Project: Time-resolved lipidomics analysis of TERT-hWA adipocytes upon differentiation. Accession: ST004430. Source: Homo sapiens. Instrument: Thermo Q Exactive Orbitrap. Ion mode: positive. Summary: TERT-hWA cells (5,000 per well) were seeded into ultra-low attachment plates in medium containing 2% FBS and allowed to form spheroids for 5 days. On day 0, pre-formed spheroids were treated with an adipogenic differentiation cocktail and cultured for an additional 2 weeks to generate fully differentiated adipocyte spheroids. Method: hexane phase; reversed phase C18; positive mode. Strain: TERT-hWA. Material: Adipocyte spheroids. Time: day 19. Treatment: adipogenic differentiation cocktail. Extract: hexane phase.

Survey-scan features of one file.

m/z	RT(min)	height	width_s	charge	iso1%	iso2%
827.7878	20.64	8.7e4	11	-	-	-
610.5410	20.64	8.0e4	32	-	-	-
388.2541	20.64	7.7e4	59	-	-	-
584.5248	20.69	2.0e5	54	1	32	-
362.7586	20.69	5.6e4	16	-	-	-
422.2900	20.69	5.4e4	27	-	-	-
866.8150	20.73	2.9e5	22	1	60	-
952.8299	20.73	9.5e4	35	-	-	-
414.1828	20.73	6.8e4	70	-	-	-
920.8588	20.73	6.2e4	16	-	-	-
736.5416	20.73	5.6e4	27	-	-	-
271.1893	20.73	5.4e4	24	-	-	-
760.8229	20.78	1.6e5	339	-	-	-
694.8328	20.78	8.4e4	336	-	-	-
557.4455	20.78	6.5e4	54	-	-	-
811.7162	20.82	1.1e5	11	-	-	-
893.7592	20.82	9.3e4	27	1	80	-
638.6556	20.82	7.3e4	24	-	-	-
684.8030	20.82	6.4e4	40	-	-	-
883.7154	20.87	2.2e5	19	1	78	-
358.2012	20.87	1.8e5	323	1	27	-
431.9178	20.87	8.9e4	328	-	-	-
626.8451	20.87	8.3e4	365	-	-	-
301.9003	20.87	7.0e4	43	-	-	-
331.2226	20.87	6.5e4	40	-	-	-
851.7112	20.91	2.3e5	35	-	-	-
780.7446	20.91	9.8e4	13	-	-	-
422.3264	20.91	7.0e4	32	-	-	-
406.2799	20.91	5.5e4	105	-	-	-
420.9681	20.91	4.9e4	32	-	-	-
815.7101	20.96	2.0e5	32	1	59	-
708.5125	20.96	9.1e4	227	-	-	-
325.2204	20.96	6.5e4	38	-	-	-
276.8784	20.96	6.5e4	27	-	-	-
262.1648	20.96	6.3e4	46	-	-	-
400.8275	20.96	6.3e4	21	-	-	-
785.6998	20.96	5.6e4	11	-	-	-
470.8120	20.96	5.4e4	22	-	-	-
921.7310	21.00	1.6e5	11	-	-	-
372.0659	21.00	9.2e4	46	-	-	-
378.9006	21.00	7.4e4	291	-	-	-
719.8542	21.00	6.4e4	35	-	-	-
268.1988	21.00	5.2e4	59	-	-	-
293.1733	21.00	5.2e4	27	-	-	-
857.7000	21.04	2.6e5	16	1	56	-
692.8356	21.04	1.9e5	352	-	-	-
384.2075	21.04	7.4e4	35	-	-	-
567.3215	21.04	7.0e4	21	-	-	-
427.8465	21.04	5.7e4	27	-	-	-
313.1618	21.04	5.3e4	40	-	-	-
402.8245	21.04	5.3e4	21	-	-	-
271.1523	21.04	5.1e4	24	-	-	-
841.6681	21.09	2.2e5	32	1	62	-
569.4334	21.09	2.1e5	24	1	43	-
429.2404	21.09	2.0e5	30	1	30	-
302.1444	21.09	1.8e5	32	-	-	-
576.5353	21.09	1.8e5	43	1	41	-
255.0586	21.09	1.7e5	32	-	-	-
553.4597	21.09	1.4e5	24	-	-	-
351.0993	21.09	1.1e5	27	-	-	-
587.5487	21.09	9.6e4	27	-	-	-
317.1148	21.09	9.5e4	27	-	-	-
336.1286	21.09	8.5e4	38	-	-	-
374.0633	21.09	8.5e4	283	-	-	-
815.6536	21.09	8.1e4	21	-	-	-
363.9301	21.09	8.0e4	368	-	-	-
261.1100	21.09	7.9e4	32	-	-	-
348.9901	21.09	7.5e4	30	-	-	-
358.2504	21.09	7.0e4	41	-	-	-
350.9870	21.09	6.7e4	27	-	-	-
469.3292	21.09	6.3e4	21	-	-	-
896.8005	21.09	6.1e4	35	-	-	-
481.2846	21.09	6.0e4	16	-	-	-
271.1152	21.09	5.7e4	22	-	-	-
818.7810	21.09	5.2e4	16	-	-	-
468.8151	21.09	5.0e4	19	-	-	-
393.2976	21.14	1.3e5	35	-	-	-
986.9112	21.14	1.2e5	16	1	69	-
685.4359	21.14	1.1e5	27	-	-	-
548.8284	21.14	9.5e4	43	-	-	-
332.2797	21.14	8.0e4	727	-	-	-
651.8667	21.14	7.3e4	32	-	-	-
450.3576	21.14	6.4e4	40	-	-	-
446.8878	21.14	6.2e4	65	-	-	-
975.7602	21.14	6.1e4	11	-	-	-
269.1362	21.14	5.7e4	40	-	-	-
495.8343	21.14	5.1e4	14	-	-	-
933.7852	21.18	1.1e5	30	-	-	-
573.8502	21.18	8.9e4	27	-	-	-
264.9283	21.18	6.4e4	38	-	-	-
299.1466	21.18	5.4e4	24	-	-	-
914.8175	21.23	9.9e4	30	-	-	-
319.2839	21.23	6.8e4	51	-	-	-
274.1709	21.23	6.4e4	40	-	-	-
1015.8530	21.27	9.2e4	11	-	-	-
958.8787	21.27	6.6e4	24	-	-	-
301.1619	21.27	5.1e4	24	-	-	-
762.8200	21.27	4.9e4	30	-	-	-
876.9411	21.32	1.6e5	11	-	-	-
1075.6856	21.32	1.2e5	11	1	59	-
881.8452	21.32	1.2e5	13	-	-	-
281.2476	21.32	1.2e5	985	-	-	-
917.8326	21.32	1.1e5	43	-	-	-
980.8430	21.32	9.2e4	13	-	-	-
876.9913	21.32	6.3e4	11	-	-	-
422.2902	21.32	6.0e4	19	-	-	-
356.3885	21.32	5.3e4	38	-	-	-
272.2219	21.32	5.2e4	24	-	-	-
939.7136	21.36	2.6e5	16	1	75	54
1017.7315	21.36	2.5e5	16	1	53	-
992.8864	21.36	2.1e5	16	1	78	-
1085.7191	21.36	2.0e5	16	1	63	-
859.7737	21.36	1.9e5	11	1	61	-
966.7341	21.36	1.4e5	19	1	61	-
1007.7043	21.36	1.0e5	13	1	75	-
1153.7028	21.36	9.3e4	13	-	-	-
1143.6813	21.36	6.6e4	11	-	-	-
516.4261	21.36	5.6e4	27	-	-	-
308.2066	21.36	4.8e4	19	-	-	-
362.2257	21.40	5.9e4	27	-	-	-
832.7770	21.45	1.0e5	11	-	-	-
295.2268	21.45	1.0e5	888	-	-	-
583.3780	21.45	8.9e4	286	-	-	-
385.7748	21.45	6.0e4	19	-	-	-
368.4248	21.45	5.5e4	51	-	-	-
477.3329	21.49	1.0e5	680	-	-	-
253.2163	21.49	1.0e5	791	-	-	-
263.0817	21.49	7.9e4	238	-	-	-
368.2646	21.49	7.5e4	221	-	-	-
252.1805	21.49	6.9e4	43	-	-	-
594.6011	21.49	6.6e4	35	-	-	-
304.2997	21.49	6.1e4	37	-	-	-
833.7600	21.54	2.2e5	13	-	-	-
954.8375	21.54	1.6e5	21	1	59	-
916.8314	21.54	1.4e5	32	-	-	-
1127.6902	21.54	1.2e5	16	-	-	-
981.6885	21.54	9.8e4	16	-	-	-
1117.6625	21.54	8.3e4	11	-	-	-
283.2263	21.54	7.7e4	713	-	-	-
991.7151	21.58	2.9e5	16	1	64	-
966.8688	21.58	2.2e5	16	1	57	-
850.6524	21.58	2.0e5	16	1	65	-
1059.7031	21.58	2.0e5	16	1	78	-
989.8344	21.58	1.2e5	19	1	76	-
293.1967	21.63	1.4e5	1087	-	-	-
855.8260	21.63	1.2e5	16	1	69	-
296.2071	21.63	9.6e4	1167	-	-	-
838.8385	21.67	8.8e4	272	-	-	-
295.2115	21.67	5.9e4	67	-	-	-
612.5558	21.67	5.7e4	19	-	-	-
328.2480	21.67	5.6e4	70	-	-	-
933.7878	21.72	7.3e4	16	-	-	-
290.2845	21.72	7.0e4	713	-	-	-
278.1312	21.72	5.2e4	21	-	-	-
834.7912	21.76	2.1e5	16	1	61	-
887.6838	21.80	1.0e5	11	-	-	-
839.7466	21.80	1.0e5	13	-	-	-
965.6987	21.80	9.7e4	11	-	-	-
272.2586	21.80	6.3e4	493	-	-	-
262.0503	21.80	5.4e4	51	-	-	-
541.4509	21.80	5.2e4	32	-	-	-
895.7720	21.85	1.3e5	19	1	52	-
963.8180	21.85	7.7e4	11	-	-	-
270.9780	21.85	7.3e4	370	-	-	-
646.4595	21.85	6.2e4	78	-	-	-
368.2919	21.85	5.5e4	70	-	-	-
310.9132	21.85	5.3e4	152	-	-	-
286.2379	21.89	9.7e4	727	-	-	-
322.1863	21.89	7.0e4	556	-	-	-
752.7916	21.89	6.0e4	304	-	-	-
557.4451	21.89	4.7e4	21	-	-	-
325.2209	21.94	6.5e4	202	-	-	-
326.3417	21.94	4.3e4	19	-	-	-
338.2325	21.98	4.7e4	22	-	-	-
429.3192	21.98	4.6e4	30	-	-	-
329.1577	21.98	4.6e4	19	-	-	-
808.7782	22.03	1.7e5	14	1	64	-
843.7416	22.03	1.6e5	16	1	60	-
813.7321	22.03	1.3e5	14	1	55	-
372.0664	22.03	7.5e4	293	-	-	-
358.2509	22.03	6.7e4	248	-	-	-
830.8055	22.03	5.6e4	44	-	-	-
869.7566	22.07	2.3e5	38	1	59	-
956.8660	22.07	7.7e4	30	-	-	-
951.7799	22.07	7.5e4	17	-	-	-
264.9287	22.07	6.5e4	272	-	-	-
352.2333	22.07	4.7e4	24	-	-	-
843.6844	22.12	1.9e5	78	-	-	-
682.8069	22.12	1.1e5	362	-	-	-
841.6671	22.12	6.4e4	35	-	-	-
719.8550	22.12	5.5e4	264	-	-	-
368.4255	22.12	5.4e4	232	-	-	-
326.2689	22.12	5.2e4	117	-	-	-
359.2052	22.17	5.8e4	221	-	-	-
288.1806	22.17	5.4e4	27	-	-	-
262.1652	22.17	4.8e4	28	-	-	-
750.7943	22.21	9.2e4	341	-	-	-
631.8104	22.21	5.1e4	14	-	-	-
932.8608	22.26	2.6e5	36	1	51	-
460.3060	22.26	5.8e4	121	-	-	-
